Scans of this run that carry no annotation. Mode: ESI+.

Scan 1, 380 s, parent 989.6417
147.0597	22
171.0506	23
177.0604	22
192.0660	999
193.0657	105
194.0685	23
213.1607	26
217.1071	23
252.1332	23
309.2238	38
355.2668	134
356.2632	33
520.3356	28
546.3251	50
550.2410	23
564.3431	63
569.2579	24
582.3417	257
583.2786	29
583.3461	54
584.3385	32
594.3685	28
596.2966	27
599.3853	25
604.3138	79
605.3224	41
620.3014	35
987.5157	28

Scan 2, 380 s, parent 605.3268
155.0894	23
167.0713	22
203.1440	26
214.0463	999
215.0505	59
229.0931	28
255.1795	31
413.2654	240
414.2702	85
431.2827	28
603.3685	27
605.3356	131

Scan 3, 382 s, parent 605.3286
192.0596	24
197.0801	25
214.0467	999
215.0569	33
355.2691	25
413.2631	305
414.2699	101
415.2734	22
605.3276	140

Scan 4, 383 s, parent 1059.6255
184.0742	23
192.0620	155
337.2726	88
338.2777	22
355.2614	51
393.2532	23
460.2809	110
461.2817	32
478.2918	999
479.2920	161
480.3033	42
520.3365	23
565.2983	23
582.2784	26
604.2852	22
604.3307	102
605.3136	25

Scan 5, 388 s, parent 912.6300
104.1072	110
105.1000	22
133.1026	43
135.1280	30
155.0166	21
184.0732	162
185.0887	21
217.1157	22
235.1828	22
243.2105	26
313.2692	22
329.1496	20
401.1619	20
405.3201	22
481.3233	23
483.2516	42
502.3406	41
503.3324	43
517.2650	21
520.2857	80
520.3375	999
521.3416	395
522.3425	110
542.3266	110
543.3142	31
544.3419	26
597.4619	22

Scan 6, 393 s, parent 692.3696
125.1023	60
126.0552	50
135.1105	52
181.1267	52
185.1176	49
194.1145	57
202.1217	49
232.1777	55
235.0683	48
244.1175	49
249.1100	52
263.1522	54
287.2021	49
295.2348	57
310.0194	48
315.1614	48
349.2327	62
353.2518	55
355.2527	53
357.2708	80
380.2292	63
391.2499	79
468.2751	49
486.2088	56
689.4166	65
689.4608	60
690.4194	58
692.3730	999

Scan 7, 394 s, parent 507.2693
85.0270	74
86.0984	61
95.0853	121
104.1056	174
123.1180	63
127.1113	68
133.0981	136
140.1018	66
141.0682	57
144.1071	63
176.9915	596
184.0708	574
185.1295	89
185.1591	62
194.1358	60
195.0024	999
207.1027	74
209.1271	60
223.1441	62
250.1841	60
255.2080	71
269.0395	133
280.1880	60
313.2720	387
415.2274	109
423.2528	69
505.3174	63
507.2629	185

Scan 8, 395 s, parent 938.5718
156.0123	41
157.0213	58
157.1043	43
180.0878	41
216.0610	51
217.1548	100
279.2272	41
283.2827	59
310.2518	43
313.2711	723
314.2765	120
364.3042	47
393.2387	49
394.2386	52
433.2411	55
436.2784	218
443.2791	42
448.2469	46
454.2911	999
455.2923	120
456.2774	47
476.2657	46
477.2654	57
507.2614	63
508.2592	43
522.3503	42
529.2588	42
809.0582	43

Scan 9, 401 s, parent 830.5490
104.1073	182
184.0728	25
213.1619	29
228.0499	31
242.1890	26
339.2915	48
351.2531	57
367.3216	27
368.3366	21
427.2957	77
428.2896	24
459.2483	190
460.2123	21
460.2537	90
461.2527	35
462.2422	23
496.3365	45
518.3220	999
519.2122	29
519.3210	280
520.3298	96
533.2796	24
540.3293	26

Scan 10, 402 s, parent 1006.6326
104.1066	63
184.0723	102
339.2862	44
478.3364	28
496.2792	49
496.3378	999
497.3416	263
498.3468	53
518.3201	39
519.3199	27

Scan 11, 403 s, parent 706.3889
120.0742	93
121.0669	66
138.0892	68
151.1121	89
168.0692	61
171.1031	59
184.0644	65
209.1264	59
211.0384	66
250.1257	60
250.1810	101
255.2246	59
257.1819	64
275.1893	68
280.2708	120
293.1973	60
309.1773	55
320.1531	54
351.2638	54
390.2196	58
412.2159	55
426.2731	75
443.2820	67
446.3367	58
495.2590	77
531.2114	60
686.4017	66
706.3903	999

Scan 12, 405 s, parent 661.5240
95.0866	83
109.1012	98
123.1178	55
133.0998	34
135.1160	43
137.1298	49
139.1071	27
147.1136	25
149.1336	29
161.1306	34
163.1475	26
165.1226	38
173.1329	49
179.1427	40
187.1439	43
191.1401	27
195.1397	41
209.1557	33
223.1688	66
237.1847	30
243.2080	61
261.2200	281
262.2217	37
279.2312	999
280.2353	257
297.2407	186
311.2523	53
329.2680	81

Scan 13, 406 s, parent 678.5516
81.0673	22
95.0872	27
121.1009	36
123.1181	29
131.0822	25
135.1203	32
137.1336	32
147.1152	50
149.0955	24
151.1085	23
156.0786	24
163.1484	24
165.1288	23
167.1052	28
173.1141	40
179.1390	39
187.1344	28
209.1507	34
243.2066	43
261.2181	180
262.2242	48
273.1787	22
279.2310	999
280.2348	160
297.2422	252
298.2452	61
311.2553	56
329.2658	55

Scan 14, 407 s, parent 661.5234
81.0690	34
95.0848	72
109.0999	57
121.1008	33
123.1199	54
133.1016	22
135.1142	26
137.1318	22
145.0951	25
147.1186	77
149.1327	32
163.1518	30
165.1261	26
167.1401	21
173.1216	33
177.1685	29
179.1426	53
187.1461	46
223.1740	29
243.2116	85
261.2203	247
262.2223	39
279.2313	999
280.2349	184
293.2463	28
295.2264	21
297.2400	186
298.2520	29

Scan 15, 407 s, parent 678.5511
109.1012	57
123.1143	38
133.0970	39
147.1194	73
159.1395	34
161.1314	73
177.1252	42
179.1417	50
181.1234	46
197.1528	64
211.1296	29
223.1748	47
243.2105	81
249.2322	29
261.2172	195
279.2290	999
280.2361	257
293.2119	36
293.2440	49
295.2320	41
297.2446	375
300.2129	31
329.2697	98
339.0352	35
347.2737	36
397.2964	32
497.1460	30
676.4509	34

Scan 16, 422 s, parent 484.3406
86.0994	96
96.0904	60
116.0697	59
129.0980	61
131.0885	58
134.0592	100
145.1068	65
153.1217	71
171.1105	67
178.0506	65
180.0679	112
182.0806	72
183.1394	58
188.1111	63
194.1882	66
195.0786	73
203.0209	71
209.1488	82
223.1085	65
224.0925	999
225.0901	145
250.1087	76
280.1544	100
282.1938	62
292.1486	63
348.2133	110
422.3214	63
484.3391	646

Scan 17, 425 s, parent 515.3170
95.0857	124
98.1072	60
99.0475	54
120.0829	58
135.0860	57
135.1204	60
145.0905	61
155.0092	212
166.0994	59
175.1205	54
176.9927	103
185.0372	54
193.1495	51
195.0039	126
204.0329	52
211.1573	59
213.0730	52
238.1499	54
239.1636	52
251.0237	124
256.1287	54
259.0927	67
341.2989	51
359.1251	56
394.2012	51
454.1526	58
513.2970	59
515.3160	999

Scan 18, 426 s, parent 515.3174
98.9815	60
103.0791	41
107.0858	45
110.0738	41
118.0837	43
125.0951	43
133.0984	106
137.0576	39
139.1080	39
153.1238	50
155.0108	64
156.0186	63
163.0730	40
176.9936	69
177.0549	52
180.0363	44
184.0740	54
195.0004	134
203.0541	43
237.0978	41
249.1481	50
251.0311	69
253.1969	45
257.1937	42
269.1773	39
349.0316	46
499.2899	41
515.3171	999

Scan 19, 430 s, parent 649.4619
113.0046	45
121.1002	71
141.0548	48
148.0769	46
157.0986	72
159.0402	57
160.1198	61
166.1217	48
198.1494	48
199.0944	45
201.0956	61
214.0469	47
216.0536	43
261.2270	57
301.0892	45
310.2062	63
315.2255	59
319.2244	58
331.2290	58
335.2206	101
337.2233	64
338.2415	50
352.2418	44
357.2088	66
409.1340	47
447.1792	44
647.4473	70
649.4625	999

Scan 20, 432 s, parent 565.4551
95.0812	59
109.1020	60
133.1030	63
135.1141	65
139.0742	64
147.1171	59
149.1309	207
177.1629	103
189.1628	62
191.1750	57
195.1385	234
197.1252	65
203.1816	100
209.1517	80
213.1677	64
217.1939	67
223.1649	70
231.2044	83
235.1659	128
245.2232	63
249.1763	104
263.2025	71
323.2704	189
341.2845	216
342.2917	76
359.2926	999
360.3006	382
377.2994	72

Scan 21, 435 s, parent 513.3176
95.0839	109
98.9846	367
105.0686	33
116.0928	39
121.1027	79
123.1195	57
129.0905	34
133.1044	39
134.1070	35
139.1130	46
147.0451	36
152.1582	33
155.0110	189
173.0227	164
197.1146	41
228.1287	43
229.0519	33
239.2313	60
265.1517	81
270.2100	34
322.3148	41
340.2690	45
341.2461	35
341.3029	999
342.3068	190
410.0687	34
511.3018	52
511.3567	44

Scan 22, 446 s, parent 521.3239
86.0940	27
93.0702	34
104.1068	221
125.0009	64
145.0298	46
146.0317	28
149.0615	24
155.0087	25
177.0533	124
181.0293	21
184.0723	999
185.0758	33
327.2885	30
341.2991	46
367.3219	46
368.3235	26
506.3514	24

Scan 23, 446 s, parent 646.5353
159.0794	27
163.0766	23
184.0863	21
189.1611	37
208.0670	22
233.2229	22
265.1359	21
279.2321	69
293.2075	26
321.2433	54
323.2587	20
325.1761	20
333.2361	26
345.2340	166
346.1565	21
346.2702	999
347.2203	101
347.2710	280
349.2321	35
349.2898	22
365.1687	20
471.3098	21
607.4602	29

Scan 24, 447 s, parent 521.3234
86.0938	48
95.0860	39
104.1067	151
124.9971	38
135.1169	24
141.0684	24
145.0280	27
146.0309	25
155.0110	70
167.0742	21
175.1034	23
177.0515	167
178.0585	71
180.0887	26
184.0721	999
185.0743	50
196.1304	25
197.0384	21
198.1130	23
222.1585	30
258.1106	57
265.2560	27
281.1698	23
287.1926	21
341.3076	39
367.3150	46
368.3094	24
506.3593	24

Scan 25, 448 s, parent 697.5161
125.0998	46
132.1010	40
148.1248	38
175.1078	64
189.1041	35
209.1372	46
211.1286	37
213.1637	44
241.0751	43
265.2875	36
293.2063	39
305.2184	36
306.2788	86
315.2440	40
346.2071	53
346.2733	202
365.1786	37
376.2453	49
377.2018	37
451.3144	46
510.3522	36
538.4134	35
554.4297	86
566.3850	39
607.4070	44
623.0041	45
695.4153	37
697.5205	999

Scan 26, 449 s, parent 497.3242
95.0829	90
98.9843	616
109.0986	53
126.0183	57
139.1080	47
151.1115	61
152.0848	54
155.0116	999
163.9818	65
173.0223	76
177.0965	52
181.1497	57
182.1077	55
184.0704	273
188.0699	49
196.1179	54
203.1150	54
208.0964	87
213.0912	63
217.1246	52
229.0459	72
234.1540	61
284.2270	58
355.2454	63
437.2828	53
495.2709	49
495.3004	53
495.3349	58

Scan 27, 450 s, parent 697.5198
83.0855	5
108.0884	6
151.1108	6
211.1556	5
243.2119	6
263.2207	6
279.1874	6
279.2357	8
280.2340	9
281.2489	5
297.2487	9
306.2727	12
307.1838	5
312.2660	5
318.2160	5
346.2780	9
369.2694	6
377.2639	6
622.0238	6
695.4647	9
697.5202	999

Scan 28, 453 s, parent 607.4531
89.0060	16
104.1025	16
110.0699	27
119.0879	19
123.1167	27
131.0849	17
149.1330	22
165.0914	21
176.1063	17
201.1523	15
203.1778	23
204.1408	15
277.2216	20
280.2326	27
293.2055	30
317.2090	16
319.1904	17
321.2379	49
337.1671	15
337.2334	555
338.2393	104
344.1494	15
369.2838	17
426.2621	16
449.3186	22
474.3686	14
605.3851	24
607.4579	999

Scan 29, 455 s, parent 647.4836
321.2393	999
322.2426	198
345.2069	20
346.2674	40
347.2208	45
347.2718	38
349.2361	346
350.2404	128
351.2460	41

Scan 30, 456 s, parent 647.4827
95.0819	27
124.0827	36
142.0920	27
155.1110	28
157.1210	34
158.1079	27
208.1441	42
213.1098	31
261.2198	42
281.1977	27
294.1312	28
320.2770	28
321.1686	29
321.2383	999
322.2439	251
323.2486	35
335.2239	50
339.2312	33
341.2776	34
345.2051	38
346.2691	73
347.2173	38
347.2645	50
348.2061	59
349.2354	333
349.2848	55
350.2370	85
645.4017	27

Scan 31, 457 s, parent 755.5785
139.1109	22
157.1032	26
171.1043	24
184.0780	88
190.0847	21
217.0983	22
224.1714	21
229.1251	26
235.1727	20
257.1967	22
275.1761	30
279.2241	27
321.2363	109
322.2453	39
333.2433	24
347.2928	20
425.2499	28
425.3462	22
455.3381	45
456.3147	42
457.2465	31
457.3272	999
458.3286	269
459.3417	93
460.3449	25
697.5196	33
737.3771	25

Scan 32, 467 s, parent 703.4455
121.1005	38
126.0267	42
137.1290	47
156.0490	52
163.1132	42
184.0699	52
199.1447	37
201.0744	65
229.1535	999
230.1617	88
239.2322	53
258.0008	38
263.2365	42
272.0973	42
331.2281	39
337.2382	38
346.2678	79
347.2580	73
348.2821	173
349.2304	107
351.1815	53
356.2628	38
377.2701	103
378.2657	44
390.2473	37
452.2931	37
556.4525	37
703.4471	47

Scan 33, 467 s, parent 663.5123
97.0656	58
111.0964	46
123.1159	50
126.0208	50
160.0798	39
180.1010	37
191.1456	43
263.2090	45
290.1853	47
297.2239	42
307.2269	60
309.2419	260
310.2484	62
316.2112	40
342.1629	39
347.3092	39
367.2000	43
377.1921	45
377.2624	999
378.2629	215
437.1606	43
660.4489	49
661.4565	248

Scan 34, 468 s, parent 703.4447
103.0845	49
147.0439	67
167.0850	82
183.0466	48
184.0736	50
201.0644	81
204.1071	55
229.1544	999
230.1568	140
257.2665	46
275.1764	63
279.2278	60
332.1752	53
333.1599	52
346.2733	90
347.2500	114
348.2227	56
348.2888	709
349.2412	111
349.2907	188
353.2628	87
357.2716	52
377.2615	348
378.2720	180
397.1736	46
556.4481	179
557.4368	98
701.4750	49

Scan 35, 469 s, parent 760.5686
97.1032	30
120.0843	36
148.0038	30
169.0237	47
179.0710	30
184.0725	423
185.0808	48
187.0878	34
201.1192	49
209.1321	30
245.1792	35
246.2285	61
263.2365	39
272.0645	32
325.1935	35
330.1556	44
335.1595	38
346.2737	92
347.2851	45
374.1936	35
377.2581	31
404.1978	32
405.3050	75
406.1652	34
406.2921	999
407.3006	163
408.2815	50
439.2209	30

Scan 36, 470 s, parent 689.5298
335.2542	241
336.2541	48
377.2647	999
378.2685	191
379.2693	28

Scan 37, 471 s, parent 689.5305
331.2250	35
332.2283	22
335.2561	208
336.2618	44
377.2654	999
378.2679	211
379.2709	43

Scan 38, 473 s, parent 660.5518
331.2257	45
335.2567	132
336.2585	21
336.2867	33
348.2865	999
349.2895	221
350.2968	36

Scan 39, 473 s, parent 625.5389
95.0874	58
99.0796	51
109.0983	77
111.0837	52
111.1155	131
119.0825	47
125.1356	48
133.1027	94
135.1153	47
149.1306	71
151.1105	51
161.1294	45
165.1633	63
175.1440	45
192.0617	46
263.2355	185
279.2341	44
281.2485	110
313.2734	63
351.9597	66
393.9712	47
455.9812	63
477.9806	64
539.9919	95
540.9957	47
621.9379	56
622.0296	999
623.0352	308

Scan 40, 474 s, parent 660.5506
149.1364	24
163.0711	25
173.1116	24
175.1064	25
251.1358	22
277.2153	23
307.2199	23
331.2244	72
332.2268	72
335.2178	37
335.2530	106
336.2556	43
336.2835	52
347.2486	26
348.2869	999
349.2313	40
349.2898	181
350.3110	25
351.2486	54
351.2974	23
657.4094	23
658.4453	27

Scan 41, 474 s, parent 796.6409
78.8768	24
136.0715	26
184.0709	42
191.1231	29
241.1978	23
251.1713	26
305.2047	28
336.2617	35
341.2559	24
348.2878	82
363.2556	23
375.3163	23
389.3182	29
428.3132	53
445.3340	26
449.3220	23
453.2952	29
458.3289	32
470.3365	150
471.3448	999
472.3489	270
473.3577	47
487.3001	54
525.3969	23
569.4233	25
576.3717	24
682.4769	41
683.4859	25

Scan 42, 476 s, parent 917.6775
151.0765	32
470.2606	24
470.3350	999
471.3409	547
472.3451	123
917.6737	48

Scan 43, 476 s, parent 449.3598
95.0841	36
103.0384	21
107.0463	41
108.0517	21
109.0884	34
123.0795	45
136.0741	25
138.0553	25
140.0707	28
150.0660	62
150.1018	22
151.0757	999
152.0836	139
153.0547	211
153.0797	28
165.0903	31
173.1010	32
176.9959	20
177.0569	43
189.1298	21
190.1313	21
191.1054	85
192.0375	24
192.1115	25
203.0959	23
206.1296	20
430.4007	23

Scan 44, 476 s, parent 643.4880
147.1107	23
153.0898	20
165.0887	49
183.1184	23
187.1436	33
263.2367	27
269.1066	26
327.2387	24
331.1768	43
331.2222	999
332.2237	244
333.2265	47
335.2530	237
340.1800	20
641.4564	40

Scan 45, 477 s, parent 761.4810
105.1096	25
123.1172	51
135.1242	25
141.0899	24
151.0762	84
177.0493	24
184.0725	460
185.0797	46
186.0510	24
188.0810	24
197.0672	24
245.2338	26
263.1396	69
285.1183	25
309.2381	31
318.2431	25
331.2313	34
333.2313	33
335.2504	29
419.2867	26
421.3523	25
431.3511	29
462.3993	25
472.3680	31
664.4268	77
665.4268	42
743.4561	31
761.4844	999

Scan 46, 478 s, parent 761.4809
120.0790	33
136.0760	60
151.0769	75
165.1273	36
177.1158	52
182.0798	63
184.0726	418
232.1045	32
245.2266	30
277.2162	42
282.1779	31
303.2301	38
331.1892	29
335.2581	30
347.2265	32
353.1874	30
398.2128	36
413.3255	42
431.3600	59
447.3164	32
449.3138	36
457.3702	33
481.3427	50
664.4130	44
665.4309	71
717.4567	29
759.4911	44
761.4825	999

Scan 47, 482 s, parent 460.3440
97.0989	36
105.0708	40
109.1020	52
123.0820	67
123.1196	35
133.1031	35
145.0993	61
146.1130	36
151.0751	999
152.0822	133
163.1087	76
165.0910	49
169.1291	89
177.0607	38
177.0906	77
177.1631	40
187.1096	53
191.1026	205
192.1067	48
195.0654	37
203.1036	59
205.0939	68
205.1215	127
206.1273	34
207.1425	36
215.1856	47
231.1326	34
256.2300	42

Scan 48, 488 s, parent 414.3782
91.0552	45
95.0890	27
105.0711	27
121.0995	54
131.0810	20
135.1208	36
144.0933	24
149.0952	999
150.0993	94
151.0744	245
161.0625	21
163.1100	23
174.1035	165
175.1087	174
187.1134	32
189.1271	527
190.1291	71
191.1030	20
202.1348	31
203.1403	59
204.1507	20
215.1832	26
227.1483	23

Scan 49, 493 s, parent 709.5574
109.0994	35
135.1055	25
184.0699	29
187.0174	28
221.1308	23
249.1635	24
349.2019	32
349.2694	44
350.2161	59
350.2768	53
351.2793	28
353.2642	999
354.2679	176
355.2491	23
355.2727	37
377.2205	30
377.2634	58
378.2666	42
379.1964	28
379.2778	723
380.2505	43
380.2834	234
381.2937	32
383.3192	27
427.2656	25
706.4625	23
707.4532	63
707.5132	54

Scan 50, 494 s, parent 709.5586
137.1355	54
163.1480	37
177.1089	40
184.0365	33
191.1231	41
197.1341	45
279.2358	42
287.2346	34
296.1487	37
331.1744	33
349.2156	40
350.3068	33
351.2279	40
352.2418	30
353.2278	77
353.2672	999
354.2682	170
377.2629	85
378.3036	31
379.2315	45
379.2806	601
380.2497	44
380.2841	87
383.2190	30
415.2436	32
417.1743	42
467.2873	30
707.4749	84

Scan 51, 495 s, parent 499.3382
84.0837	36
107.0529	39
118.9448	34
129.1062	28
140.0626	86
148.1227	36
149.0668	42
167.0409	32
187.0804	36
195.1222	28
199.1052	36
203.1723	29
210.0059	30
212.0539	31
218.1187	42
237.0923	49
291.2264	33
322.3445	29
359.1823	30
481.3284	35
497.3465	49
499.3420	999

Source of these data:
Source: Mus musculus
Acquired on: maXis
Preparation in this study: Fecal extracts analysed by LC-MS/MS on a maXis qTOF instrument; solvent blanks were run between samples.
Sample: method: maXis qTOF, LC-MS/MS; treatment: antibiotics (ampicillin, vancomycin, neomycin, metronidazole) and bile acid gavage; time: before antibiotics; material: feces
Study: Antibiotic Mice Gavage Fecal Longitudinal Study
